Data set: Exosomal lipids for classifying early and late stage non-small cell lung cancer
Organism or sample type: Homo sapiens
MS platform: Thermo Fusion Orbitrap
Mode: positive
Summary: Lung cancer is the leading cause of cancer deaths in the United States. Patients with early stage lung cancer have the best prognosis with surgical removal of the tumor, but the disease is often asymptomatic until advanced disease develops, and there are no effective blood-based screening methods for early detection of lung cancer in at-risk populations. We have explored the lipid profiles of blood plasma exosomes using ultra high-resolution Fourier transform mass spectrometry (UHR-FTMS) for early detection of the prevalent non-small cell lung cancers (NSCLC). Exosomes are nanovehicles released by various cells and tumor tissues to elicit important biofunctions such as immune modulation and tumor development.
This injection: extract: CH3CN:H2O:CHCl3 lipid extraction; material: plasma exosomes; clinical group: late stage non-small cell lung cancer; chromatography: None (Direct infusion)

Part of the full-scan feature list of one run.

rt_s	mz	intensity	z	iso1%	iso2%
451	491.410	7.6e4	-	-	-
451	549.507	7.2e4	-	-	-
451	308.295	6.8e4	-	-	-
451	652.500	6.8e4	-	-	-
451	372.259	6.5e4	-	-	-
451	267.195	5.9e4	-	-	-
451	207.138	5.5e4	-	-	-
456	412.295	1.8e5	-	-	-
456	253.180	8.3e4	-	-	-
456	277.216	8.1e4	-	-	-
456	432.368	7.3e4	-	-	-
456	269.175	6.9e4	-	-	-
456	203.107	6.9e4	-	-	-
456	203.143	6.6e4	-	-	-
456	561.331	6.6e4	-	-	-
456	263.237	5.3e4	-	-	-
461	761.588	5.5e5	-	-	-
461	398.280	8.5e4	-	-	-
461	358.308	7.7e4	-	-	-
461	692.406	7.0e4	-	-	-
461	852.793	6.9e4	-	-	-
461	257.267	6.7e4	-	-	-
461	812.672	6.3e4	-	-	-
461	825.773	5.6e4	-	-	-
467	926.817	1.2e5	-	-	-
467	430.264	9.8e4	-	-	-
467	611.501	8.0e4	-	-	-
467	563.467	7.7e4	-	-	-
467	489.394	7.0e4	-	-	-
467	251.164	6.9e4	-	-	-
467	538.431	6.2e4	-	-	-
467	299.185	5.8e4	-	-	-
472	689.563	7.2e4	-	-	-
472	769.594	5.7e4	-	-	-
477	810.601	9.0e5	-	-	-
477	562.343	7.0e4	-	-	-
477	685.203	6.7e4	-	-	-
477	799.669	6.0e4	-	-	-
483	896.782	7.1e4	-	-	-
488	768.554	5.6e4	-	-	-
494	903.820	4.4e5	-	-	-
494	1214.744	1.2e5	-	-	-
494	889.805	5.6e4	-	-	-
494	835.757	5.4e4	-	-	-
494	759.587	4.8e4	-	-	-
499	907.772	1.3e5	-	-	-
499	879.820	9.9e4	-	-	-
499	744.590	6.1e4	-	-	-
504	822.754	1.7e5	-	-	-
504	739.650	6.3e4	-	-	-
504	786.656	5.5e4	-	-	-
504	692.406	5.4e4	-	-	-
510	905.757	2.8e5	-	-	-
510	465.218	6.9e4	-	-	-
510	582.458	6.0e4	-	-	-
510	372.101	6.0e4	-	-	-
515	770.851	8.7e4	-	-	-
515	692.835	7.6e4	-	-	-
515	294.939	6.0e4	-	-	-
521	469.329	6.0e4	-	-	-
531	429.089	5.8e4	-	-	-
531	188.128	5.4e4	-	-	-
537	687.442	6.6e4	-	-	-
537	821.663	5.7e4	-	-	-
537	296.258	5.0e4	-	-	-
542	810.601	8.8e5	-	-	-
542	822.754	1.8e5	-	-	-
542	372.259	7.4e4	-	-	-
542	312.253	7.2e4	-	-	-
542	420.885	7.1e4	-	-	-
542	735.573	6.5e4	-	-	-
542	634.541	6.3e4	-	-	-
542	927.741	6.1e4	-	-	-
542	491.409	5.8e4	-	-	-
542	1022.770	5.8e4	-	-	-
547	790.692	6.7e4	-	-	-
547	810.557	6.3e4	-	-	-
553	447.117	6.8e4	-	-	-
558	761.588	4.5e5	-	-	-
558	822.754	1.5e5	-	-	-
558	271.154	5.3e4	-	-	-
558	227.164	5.2e4	-	-	-
569	682.640	7.7e4	-	-	-
569	565.502	6.3e4	-	-	-
569	203.107	6.1e4	-	-	-
569	550.217	5.8e4	-	-	-
574	1214.926	1.0e5	-	-	-
574	611.501	6.2e4	-	-	-
574	580.494	5.8e4	-	-	-
580	432.368	6.1e4	-	-	-
580	1330.221	5.4e4	-	-	-
580	310.238	5.2e4	-	-	-
585	825.773	5.4e4	-	-	-
596	761.588	5.4e5	-	-	-
596	820.739	3.5e5	-	-	-
596	924.801	2.2e5	-	-	-
596	641.606	6.8e4	-	-	-
596	1022.770	6.2e4	-	-	-
596	432.238	6.1e4	-	-	-
612	810.601	9.0e5	-	-	-
